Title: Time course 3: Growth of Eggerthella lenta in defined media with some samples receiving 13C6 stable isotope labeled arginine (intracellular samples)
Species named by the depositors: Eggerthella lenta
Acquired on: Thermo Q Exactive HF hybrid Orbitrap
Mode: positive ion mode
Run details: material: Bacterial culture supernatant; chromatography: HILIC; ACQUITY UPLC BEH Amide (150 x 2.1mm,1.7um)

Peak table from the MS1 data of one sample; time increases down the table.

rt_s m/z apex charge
559 196.120 6.0e4 -
559 389.884 4.7e4 -
559 214.067 2.3e5 -
559 214.060 9.6e4 -
559 196.117 6.1e4 -
559 196.187 5.8e4 -
560 214.116 1.3e5 -
560 200.074 6.4e4 -
560 293.098 5.3e4 -
560 218.091 5.0e4 -
560 120.066 6.2e5 -
560 90.055 4.3e5 -
560 74.060 1.6e5 -
560 189.135 1.3e5 -
560 430.111 6.7e4 -
561 60.045 3.5e5 -
561 198.177 2.6e5 -
561 323.084 2.3e5 -
561 156.041 1.9e5 -
561 231.111 1.4e5 -
561 228.105 6.3e4 -
561 200.164 4.7e4 -
562 109.064 2.5e5 -
562 405.950 1.1e5 -
562 333.129 4.3e4 -
562 83.060 3.6e5 -
562 396.126 1.5e5 -
562 146.027 1.5e5 -
562 156.626 9.9e4 -
562 155.531 8.4e4 -
562 258.002 4.9e4 -
562 407.951 4.2e4 -
563 178.059 5.4e5 -
563 343.063 1.8e5 -
564 95.060 3.0e5 -
564 93.045 2.5e5 -
564 196.159 2.1e5 -
564 82.053 1.6e5 -
564 105.070 1.1e5 -
564 111.068 9.7e4 -
564 139.050 9.0e4 -
564 108.056 8.1e4 -
564 111.055 2.1e5 -
564 200.192 1.1e5 -
564 139.988 1.0e5 -
565 196.180 1.4e5 -
565 74.024 1.7e5 -
565 447.208 1.5e5 -
565 60.056 1.1e5 -
566 174.466 5.2e5 -
566 175.775 5.0e5 -
566 181.139 5.0e5 -
566 157.109 4.3e5 -
566 197.101 3.9e5 -
566 60.045 3.7e5 -
566 114.103 3.2e5 -
566 174.471 2.8e5 -
566 87.080 2.1e5 -
566 131.129 1.6e5 -
566 292.198 9.1e4 -
566 523.343 6.0e5 1
566 175.771 3.1e5 -
566 214.112 2.8e5 -
566 87.306 1.4e5 -
566 87.308 9.5e4 -
566 93.074 8.0e4 -
566 159.027 6.0e4 -
567 73.064 1.4e5 -
567 621.320 1.3e5 -
567 214.071 4.1e5 -
567 112.087 3.1e5 -
567 795.430 1.4e5 -
567 98.071 7.1e4 -
568 85.076 1.9e5 -
568 308.074 8.1e4 -
568 78.042 7.5e4 -
568 371.213 7.1e4 -
568 232.113 6.7e4 -
569 214.145 3.6e5 -
569 175.080 3.0e5 -
570 84.081 5.2e5 -
570 295.078 1.1e5 -
570 217.098 7.3e4 -
570 606.370 7.2e4 -
570 562.344 6.1e4 -
570 186.149 6.1e4 -
570 60.064 5.4e4 -
571 90.055 5.4e5 -
571 214.031 3.8e5 -
571 175.164 3.0e5 -
571 214.150 2.6e5 -
571 214.116 1.7e5 -
571 214.060 1.6e5 -
571 259.148 8.6e4 -
571 156.041 7.2e4 -
571 196.119 6.7e4 -
571 178.059 5.2e4 -
571 195.124 5.0e4 -
571 462.148 4.4e4 -
571 156.084 2.0e5 -
